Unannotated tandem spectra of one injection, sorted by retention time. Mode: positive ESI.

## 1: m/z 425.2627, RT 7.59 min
masses = [408.265, 407.262, 406.219, 405.230, 397.333, 395.251, 389.261, 369.214, 355.241, 341.121, 309.099, 265.133, 251.103, 241.198]
heights = [18, 100, 22, 25, 8, 9, 28, 24, 13, 11, 7, 8, 7, 7]

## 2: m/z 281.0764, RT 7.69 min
masses = [265.288, 263.270, 247.087, 237.106, 219.866, 218.969, 209.243, 164.991, 151.149, 150.084, 149.139, 137.087, 135.100, 111.071]
heights = [48, 23, 41, 100, 21, 22, 17, 32, 16, 16, 31, 19, 29, 28]

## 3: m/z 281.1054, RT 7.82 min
masses = [265.206, 262.237, 261.190, 247.181, 245.219, 237.180, 201.201, 191.199, 166.974, 165.179, 163.162, 150.979, 122.990, 121.125]
heights = [85, 50, 62, 92, 33, 100, 35, 41, 32, 50, 54, 30, 42, 31]

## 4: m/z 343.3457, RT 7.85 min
masses = [336.089, 333.036, 326.340, 326.049, 325.067, 324.223, 311.179, 308.262, 296.264, 283.125, 245.021, 241.171, 240.202, 188.935]
heights = [5, 7, 6, 6, 11, 9, 6, 7, 6, 10, 10, 14, 100, 5]

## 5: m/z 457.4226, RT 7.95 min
masses = [441.194, 440.192, 439.232, 438.260, 422.287, 421.240, 411.263, 404.179, 403.262, 393.218, 365.218, 285.175, 283.191, 267.121]
heights = [16, 21, 100, 14, 17, 53, 16, 5, 22, 17, 9, 13, 6, 6]

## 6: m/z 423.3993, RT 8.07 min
masses = [407.294, 406.154, 405.232, 405.046, 389.157, 382.043, 370.257, 369.149, 351.049, 297.116, 296.165, 295.135, 277.111, 265.229]
heights = [42, 19, 26, 40, 17, 18, 15, 100, 62, 16, 20, 70, 36, 17]

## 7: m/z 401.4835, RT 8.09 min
masses = [384.109, 383.130, 329.059, 326.076, 312.068, 311.019, 202.086, 201.109, 183.105, 129.136]
heights = [4, 16, 36, 4, 5, 21, 12, 100, 6, 8]

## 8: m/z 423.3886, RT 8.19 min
masses = [406.251, 405.210, 404.229, 395.263, 387.223, 376.045, 367.206, 353.179, 335.195, 321.174, 283.170, 265.091, 263.166, 247.108]
heights = [33, 100, 13, 13, 17, 15, 14, 33, 15, 10, 14, 18, 10, 18]

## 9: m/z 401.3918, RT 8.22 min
masses = [383.138, 382.273, 382.109, 357.240, 341.132, 337.124, 329.075, 311.030, 310.262, 263.253, 217.218, 202.104, 201.069, 183.099]
heights = [28, 10, 26, 14, 8, 11, 20, 19, 10, 8, 8, 12, 100, 8]

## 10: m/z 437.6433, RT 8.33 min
masses = [421.200, 420.238, 419.184, 403.257, 401.212, 391.208, 385.186, 383.198, 373.193, 303.079, 283.157, 282.088, 279.115, 265.094]
heights = [93, 48, 100, 21, 16, 14, 12, 15, 12, 74, 18, 11, 11, 14]

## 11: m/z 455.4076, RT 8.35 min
masses = [439.226, 438.253, 437.216, 436.201, 421.278, 420.253, 419.209, 409.199, 403.242, 401.256, 391.185, 345.143, 297.097, 263.111]
heights = [45, 24, 100, 15, 28, 12, 63, 12, 15, 16, 15, 13, 14, 12]

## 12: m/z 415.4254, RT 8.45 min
masses = [398.132, 397.152, 296.087, 295.050, 279.103, 277.070, 259.015, 247.019, 133.116, 127.052, 120.133, 119.127]
heights = [4, 15, 5, 42, 10, 9, 4, 5, 19, 7, 11, 100]

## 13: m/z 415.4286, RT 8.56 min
masses = [397.131, 295.900, 295.062, 279.087, 277.046, 258.999, 247.115, 133.070, 127.102, 120.088, 119.144, 117.142]
heights = [24, 4, 33, 4, 15, 5, 5, 14, 8, 5, 100, 5]

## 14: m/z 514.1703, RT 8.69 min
masses = [497.192, 496.283, 495.135, 494.288, 479.266, 478.305, 469.104, 468.054, 467.358, 467.110, 455.200, 379.997, 333.948, 236.149]
heights = [24, 94, 35, 30, 18, 24, 25, 38, 14, 30, 19, 100, 20, 15]

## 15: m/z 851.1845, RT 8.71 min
masses = [832.457, 832.157, 831.719, 831.320, 437.152]
heights = [4, 10, 5, 10, 100]

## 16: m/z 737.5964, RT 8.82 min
masses = [735.444, 720.314, 719.373, 718.066, 717.358, 692.376, 691.271, 690.761, 679.425, 647.335, 630.158, 629.476, 468.986, 437.194]
heights = [100, 18, 21, 13, 15, 20, 18, 11, 14, 14, 12, 38, 11, 16]

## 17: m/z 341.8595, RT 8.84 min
masses = [340.314, 325.073, 312.098, 296.320, 282.235, 230.129, 202.135, 201.194, 200.184, 187.169, 186.198, 184.193]
heights = [44, 5, 5, 5, 6, 6, 5, 20, 99, 11, 100, 11]

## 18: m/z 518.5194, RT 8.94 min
masses = [502.300, 501.264, 500.284, 185.057, 184.050]
heights = [5, 23, 87, 7, 100]

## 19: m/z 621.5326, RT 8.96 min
masses = [613.233, 612.716, 612.281, 611.270, 603.776, 603.287, 564.783, 556.222, 555.750, 429.204, 300.241, 282.163, 205.135, 186.155]
heights = [20, 57, 100, 6, 17, 13, 5, 7, 9, 9, 20, 6, 5, 4]

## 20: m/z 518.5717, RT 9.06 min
masses = [502.308, 501.267, 500.263, 184.061]
heights = [5, 26, 100, 26]

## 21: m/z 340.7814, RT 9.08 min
masses = [322.215, 313.804, 247.866, 237.928, 222.242, 201.182, 200.191, 191.991, 186.228, 168.053, 156.145, 155.143]
heights = [7, 5, 4, 4, 7, 8, 18, 4, 70, 4, 14, 100]

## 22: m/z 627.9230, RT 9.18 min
masses = [620.218, 619.736, 619.260, 618.260, 617.758, 617.312, 611.287, 610.767, 610.249, 608.812, 607.206, 429.215, 300.217, 283.261]
heights = [14, 41, 100, 10, 27, 12, 11, 13, 12, 16, 9, 12, 29, 9]

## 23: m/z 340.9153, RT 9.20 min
masses = [186.238, 156.185, 155.163]
heights = [78, 10, 100]

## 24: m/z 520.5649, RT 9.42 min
masses = [504.253, 503.330, 502.299, 185.048, 184.053]
heights = [5, 20, 87, 7, 100]

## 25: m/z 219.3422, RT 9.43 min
masses = [201.152, 191.151, 177.178, 163.132, 161.121, 159.109, 145.130, 137.108, 136.124, 135.154, 123.159, 121.143, 107.147]
heights = [12, 8, 23, 23, 4, 8, 6, 30, 9, 100, 8, 26, 22]

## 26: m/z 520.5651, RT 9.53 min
masses = [504.379, 503.309, 502.289, 185.099, 184.057]
heights = [6, 16, 77, 7, 100]

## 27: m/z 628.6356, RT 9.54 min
masses = [620.251, 619.719, 619.270, 611.719, 611.281, 610.761, 610.167, 571.727, 563.184, 554.228, 429.268, 428.917, 332.208, 300.177]
heights = [19, 73, 100, 6, 9, 5, 9, 9, 7, 5, 6, 6, 12, 16]

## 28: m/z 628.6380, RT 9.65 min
masses = [620.645, 620.224, 619.735, 619.296, 612.357, 611.694, 611.248, 610.742, 610.257, 562.771, 429.203, 300.204, 282.205]
heights = [7, 19, 52, 100, 4, 5, 13, 10, 7, 11, 6, 9, 6]

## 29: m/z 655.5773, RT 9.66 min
masses = [648.215, 647.728, 647.235, 646.723, 646.224, 645.728, 645.260, 640.144, 638.234, 630.714, 597.700, 582.682, 573.692, 567.667]
heights = [43, 56, 53, 53, 100, 53, 27, 23, 19, 20, 27, 28, 21, 19]

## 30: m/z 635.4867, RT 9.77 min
masses = [627.257, 626.765, 626.294, 625.828, 625.318, 618.818, 618.250, 617.719, 570.228, 569.738, 561.217, 429.232, 300.215, 282.203]
heights = [17, 51, 100, 13, 12, 5, 8, 22, 14, 10, 5, 6, 21, 5]

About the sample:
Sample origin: Fungi
Mass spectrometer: amaZon X
Preparation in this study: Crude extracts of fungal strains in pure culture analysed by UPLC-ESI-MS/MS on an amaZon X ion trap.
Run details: setting: root endosphere isolate; method: UPLC-ESI-MS/MS, amaZon X; material: crude extract of pure fungal culture
Title: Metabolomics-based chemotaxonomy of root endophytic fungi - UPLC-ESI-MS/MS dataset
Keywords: Endophytes, Fungi
